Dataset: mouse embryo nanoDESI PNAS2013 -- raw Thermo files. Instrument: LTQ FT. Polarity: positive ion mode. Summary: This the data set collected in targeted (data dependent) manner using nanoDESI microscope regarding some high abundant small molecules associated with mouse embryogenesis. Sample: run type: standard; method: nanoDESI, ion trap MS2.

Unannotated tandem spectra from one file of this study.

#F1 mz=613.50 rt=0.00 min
484.053 100
355.003 74
595.104 19
485.032 10
356.032 6
466.047 4
409.035 3
538.041 2
596.099 2

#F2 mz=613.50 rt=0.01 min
484.081 100
354.991 66
595.077 15
466.037 4
485.063 4
356.034 3
409.056 3
538.075 2

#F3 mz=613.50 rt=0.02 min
484.106 100
355.092 82
595.107 18
484.935 8
466.086 4
409.064 4
356.028 3
538.096 2

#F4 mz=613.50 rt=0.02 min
484.053 100
355.029 78
595.109 16
485.070 5
466.075 4
409.029 3
356.029 3
538.043 2

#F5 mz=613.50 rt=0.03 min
484.051 100
355.017 74
595.089 17
484.996 8
355.970 4
466.088 4
409.029 4
596.073 2
538.109 2

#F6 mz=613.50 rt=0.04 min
484.006 100
354.998 73
595.082 18
485.028 11
355.961 5
466.042 4
596.074 3
409.059 3
538.059 3

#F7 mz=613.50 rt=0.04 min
484.085 100
355.079 78
595.111 16
484.967 6
466.087 3
409.033 3
356.019 2

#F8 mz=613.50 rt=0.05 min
484.021 100
355.007 75
595.085 17
485.043 9
355.998 5
466.038 4
596.094 3
409.032 2

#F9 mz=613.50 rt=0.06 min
484.091 100
355.080 78
595.107 17
466.079 4
485.068 4
409.027 3
355.971 2

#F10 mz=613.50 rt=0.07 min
484.007 100
355.005 70
595.125 18
485.085 7
355.992 5
466.021 4
409.017 3
596.069 2

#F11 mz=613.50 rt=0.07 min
484.100 100
355.106 83
595.094 21
485.001 7
466.149 6
356.029 4
409.046 4
538.097 3

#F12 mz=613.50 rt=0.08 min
484.039 100
355.004 75
595.071 17
485.031 9
355.964 5
466.050 4
409.029 3
538.047 2
596.111 2

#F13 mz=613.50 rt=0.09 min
484.048 100
354.990 75
595.095 18
485.071 9
356.026 5
466.070 4
408.996 4
596.074 2
538.058 2

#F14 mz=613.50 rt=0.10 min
484.113 100
355.083 78
595.110 17
466.073 4
409.039 3
538.101 2

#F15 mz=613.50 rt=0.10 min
484.009 100
354.990 71
595.103 18
485.058 8
356.002 5
466.075 4
409.023 3
596.088 3
538.060 2

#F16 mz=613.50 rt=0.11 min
484.029 100
354.994 75
595.108 18
485.054 10
355.997 6
466.023 5
596.089 4
409.035 3
538.069 3

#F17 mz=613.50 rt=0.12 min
484.105 100
355.133 81
595.083 18
466.098 4
485.019 4
409.029 3
538.058 2

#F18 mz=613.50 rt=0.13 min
484.035 100
354.986 71
595.077 18
485.052 9
355.984 4
466.020 4
408.989 3
596.218 3
538.074 2

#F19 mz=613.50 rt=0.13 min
484.112 100
355.032 72
595.057 15
485.157 4
466.090 3
409.050 3
356.026 3

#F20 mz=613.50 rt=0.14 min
484.041 100
355.008 74
595.096 17
485.041 10
356.002 6
466.062 4
409.024 3
596.068 2
538.070 2

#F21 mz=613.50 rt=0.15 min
484.048 100
354.987 67
595.081 18
485.050 11
356.027 7
466.085 4
409.124 3
538.023 3
596.089 3

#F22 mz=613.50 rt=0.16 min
484.054 100
354.971 74
595.080 18
485.035 8
356.014 5
466.070 4
409.025 3
596.113 3
538.030 2

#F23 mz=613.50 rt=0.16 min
484.035 100
354.982 73
595.114 18
485.039 9
466.057 5
356.015 4
409.039 3
596.093 2
538.099 2

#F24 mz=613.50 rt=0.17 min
484.033 100
355.024 75
595.063 15
485.046 9
355.997 6
466.019 5
408.999 3
596.040 3
538.077 3

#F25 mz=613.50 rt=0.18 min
484.087 100
354.987 67
595.074 15
466.039 4
485.051 3
409.020 2
355.968 2

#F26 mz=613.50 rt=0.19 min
484.112 100
355.086 82
595.087 18
485.089 4
466.079 4
355.998 3
409.025 3
483.583 3

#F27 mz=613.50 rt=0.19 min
484.008 100
354.976 76
595.063 18
485.033 8
355.982 5
466.019 4
409.037 3
596.088 3
538.064 2

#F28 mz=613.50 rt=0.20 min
484.129 100
355.044 80
595.078 18
485.109 5
466.117 4
409.036 3
356.014 3
483.585 3
538.047 2

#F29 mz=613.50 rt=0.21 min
484.043 100
355.005 73
595.136 17
485.061 7
356.004 4
466.054 4
409.026 3
596.106 2

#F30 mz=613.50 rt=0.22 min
484.058 100
355.021 82
595.069 18
466.036 4
485.013 4
409.030 3
356.010 3
538.035 2

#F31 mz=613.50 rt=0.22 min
484.040 100
355.010 69
595.103 16
485.075 7
466.057 4
356.012 4
409.034 3
596.067 3
538.096 3

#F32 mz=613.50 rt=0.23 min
484.018 100
354.984 75
595.098 19
485.019 9
355.992 6
466.051 5
409.026 4
596.040 3
538.051 2

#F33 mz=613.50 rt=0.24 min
484.021 100
354.973 76
595.096 18
485.040 6
466.038 5
355.978 4
409.037 3
538.063 3
596.063 2

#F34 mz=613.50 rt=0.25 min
484.044 100
355.019 72
595.096 17
485.038 5
466.065 4
409.023 3
356.004 3
538.124 2

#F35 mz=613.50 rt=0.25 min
484.050 100
354.974 70
595.107 18
485.040 9
355.977 6
466.069 5
596.059 3
409.007 3

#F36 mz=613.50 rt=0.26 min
484.019 100
354.979 72
595.086 19
485.012 8
355.961 4
466.046 4
409.015 3
596.116 3
538.100 2

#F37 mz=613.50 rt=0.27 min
484.058 100
354.991 67
595.099 18
485.060 9
466.061 4
355.998 4
596.146 3
408.957 2
538.047 2

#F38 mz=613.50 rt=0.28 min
484.106 100
355.078 75
595.091 17
466.066 4
485.052 4
483.590 3
409.069 3

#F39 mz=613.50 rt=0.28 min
484.060 100
355.013 70
595.080 17
485.012 6
466.091 4
355.962 3
409.049 3

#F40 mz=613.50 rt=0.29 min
484.131 100
355.063 81
595.078 20
466.060 5
485.089 4
409.088 4
355.956 4
538.089 3

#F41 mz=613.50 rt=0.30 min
484.107 100
355.163 77
595.100 16
485.047 5
466.055 4
409.039 3
355.990 3
538.049 2

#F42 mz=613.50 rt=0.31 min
484.065 100
355.010 74
595.059 17
485.057 10
356.025 6
466.033 4
596.035 3
408.991 3
538.070 2

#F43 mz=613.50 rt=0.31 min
484.115 100
355.033 68
595.081 16
466.067 4
485.064 4
409.056 3

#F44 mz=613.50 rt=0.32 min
484.054 100
355.014 72
595.068 18
485.040 5
466.084 4
356.023 4
409.045 3
538.057 2

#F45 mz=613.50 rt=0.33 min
484.082 100
355.094 77
595.085 16
485.028 4
466.067 4
356.024 2
409.044 2

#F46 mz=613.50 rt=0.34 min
484.052 100
355.035 81
595.105 18
466.112 4
485.020 3
409.021 3
356.027 2
538.043 2

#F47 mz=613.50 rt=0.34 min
484.088 100
355.103 86
595.126 31
485.030 7
466.173 6
409.136 4
538.096 4
356.075 4
596.142 2

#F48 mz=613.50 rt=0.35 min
484.042 100
355.005 77
595.102 19
485.069 8
356.026 5
466.040 5
409.017 3
596.131 2
538.040 2

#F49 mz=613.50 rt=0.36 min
484.035 100
354.995 69
595.102 16
485.059 6
466.040 4
355.937 3
409.046 3
596.134 2
538.048 2

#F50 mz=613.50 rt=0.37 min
484.102 100
355.038 65
595.063 14
466.071 3
484.744 3
409.055 2

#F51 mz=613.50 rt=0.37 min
484.034 100
354.991 73
595.129 18
485.017 10
355.983 6
466.033 4
596.101 3
409.047 3
538.082 2

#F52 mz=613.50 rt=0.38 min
484.091 100
355.076 81
595.081 18
466.061 4
485.039 4
355.921 4
409.063 3
538.062 2

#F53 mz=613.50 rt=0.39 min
484.018 100
354.964 73
595.047 19
485.024 9
355.992 5
466.039 4
596.066 3
409.059 3
538.077 2

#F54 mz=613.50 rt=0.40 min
484.112 100
355.105 78
595.116 28
466.134 7
485.103 6
409.109 5
538.084 4
356.107 2

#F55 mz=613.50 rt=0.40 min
484.014 100
354.966 73
595.066 17
485.033 7
355.972 4
466.022 4
409.007 3
595.937 3
538.056 2

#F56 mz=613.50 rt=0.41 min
484.076 100
355.060 78
595.061 21
485.024 6
466.105 5
409.060 4
355.975 3
538.089 3

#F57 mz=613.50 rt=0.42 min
484.036 100
354.995 71
595.109 18
485.056 10
466.058 5
356.026 5
409.024 4
596.074 3
538.082 2

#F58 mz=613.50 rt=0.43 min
484.052 100
355.006 63
595.113 16
485.066 5
466.060 4
356.016 3
409.002 3

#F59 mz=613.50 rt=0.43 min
484.063 100
355.009 75
595.078 18
485.045 8
355.994 5
466.064 4
596.095 3
409.023 3
538.096 3

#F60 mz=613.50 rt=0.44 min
484.182 100
355.264 94
595.101 26
466.138 6
409.093 5
538.080 3
483.585 3

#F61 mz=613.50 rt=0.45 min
484.082 100
355.074 79
595.112 22
485.075 6
466.099 6
409.030 4
356.042 3
538.077 3

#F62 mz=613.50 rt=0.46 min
484.016 100
355.000 65
595.119 17
484.988 6
466.067 4
356.022 3
409.044 3

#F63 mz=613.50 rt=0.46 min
484.097 100
355.007 68
595.090 16
485.074 5
466.079 3
483.585 3
355.939 3
409.022 2
538.106 2

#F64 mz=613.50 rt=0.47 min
484.037 100
354.980 75
595.043 18
485.024 8
355.950 5
466.082 4
408.998 3
596.124 2
538.010 2

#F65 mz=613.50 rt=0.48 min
484.030 100
355.018 72
595.093 17
485.053 9
355.978 5
466.027 4
409.041 3
596.169 3

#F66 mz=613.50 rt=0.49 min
484.070 100
355.037 70
595.120 19
485.039 9
355.999 5
466.059 4
409.025 3
596.046 3
538.077 2

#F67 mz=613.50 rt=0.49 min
484.025 100
354.999 75
595.102 18
485.036 9
355.960 6
466.023 4
596.067 3
409.033 3
538.054 2

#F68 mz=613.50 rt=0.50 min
484.045 100
355.002 66
595.062 17
485.044 6
355.991 4
466.051 4
408.999 3
538.069 2

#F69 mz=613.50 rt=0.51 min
484.039 100
354.995 70
595.098 17
485.058 7
466.012 4
356.003 4
409.047 3
596.073 2
538.067 2

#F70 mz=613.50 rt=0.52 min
484.048 100
355.001 77
595.090 19
485.043 8
356.014 5
466.023 4
409.032 3
596.092 3
538.088 2

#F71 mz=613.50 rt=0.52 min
484.026 100
355.004 70
595.086 17
485.053 7
355.962 4
466.094 4
409.073 3
538.078 2
596.072 2

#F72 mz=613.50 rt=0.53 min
484.046 100
354.999 74
595.096 16
485.046 9
466.051 5
355.990 5
596.095 3
409.075 3
538.054 2

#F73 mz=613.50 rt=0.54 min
484.032 100
355.007 72
595.058 18
485.040 6
466.060 5
356.025 3
409.041 3

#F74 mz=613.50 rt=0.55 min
484.027 100
354.983 78
595.075 19
485.050 10
356.081 5
466.005 4
596.056 3
408.999 3
538.101 2

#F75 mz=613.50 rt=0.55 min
484.070 100
355.019 69
595.133 17
485.074 6
466.073 4
356.088 3
409.032 3

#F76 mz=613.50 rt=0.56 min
484.054 100
355.000 63
595.070 16
485.062 5
466.057 4
409.059 3
355.986 2

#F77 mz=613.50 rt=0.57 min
484.079 100
355.009 69
595.110 17
485.055 6
466.070 5
408.997 4
355.989 3
538.103 2
595.991 2

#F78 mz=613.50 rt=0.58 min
484.055 100
355.022 75
595.123 18
485.044 7
466.054 5
355.990 5
538.030 2
409.009 2
596.108 2

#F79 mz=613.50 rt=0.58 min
484.063 100
355.003 62
595.096 16
485.031 5
466.091 4
355.973 3
409.012 3

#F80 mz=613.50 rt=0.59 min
484.041 100
354.988 71
595.056 17
485.051 8
466.030 5
355.956 5
409.014 3
596.186 2

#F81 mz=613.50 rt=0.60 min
484.104 100
355.068 87
595.082 18
466.080 4
409.056 3
538.068 2

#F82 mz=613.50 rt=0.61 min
484.025 100
354.990 73
595.091 19
485.057 8
355.973 5
466.060 5
409.016 4
596.060 3
538.060 2

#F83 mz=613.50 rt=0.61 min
484.043 100
354.959 75
595.077 18
485.027 10
355.958 5
596.092 4
466.032 4
409.006 3

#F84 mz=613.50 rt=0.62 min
484.056 100
354.991 69
595.106 17
485.050 10
356.048 6
466.045 4
596.209 3
408.988 3

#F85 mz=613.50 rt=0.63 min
484.063 100
355.032 77
595.116 19
485.050 5
356.005 5
466.067 5
409.020 3
596.029 2

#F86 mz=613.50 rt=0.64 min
484.057 100
354.991 79
595.110 17
485.050 4
466.042 4
408.988 3
355.949 3

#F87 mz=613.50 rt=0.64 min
484.129 100
355.083 78
595.076 18
466.090 4
483.588 3
409.067 3
538.060 2

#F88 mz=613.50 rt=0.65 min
484.087 100
355.080 77
595.105 26
466.116 7
485.059 6
409.091 6
355.979 4
538.058 3
596.088 2
483.498 2

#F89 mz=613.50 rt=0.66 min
484.243 100
355.032 72
595.076 16
483.671 5
485.080 4
466.047 3
409.078 3
355.969 2
538.095 2

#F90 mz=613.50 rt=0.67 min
484.121 100
355.092 83
595.117 17
484.967 5
466.081 5
409.066 3
356.006 3
538.083 2

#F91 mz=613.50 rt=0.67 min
484.075 100
355.090 79
595.091 16
466.079 4
484.914 4
409.020 3
538.055 2
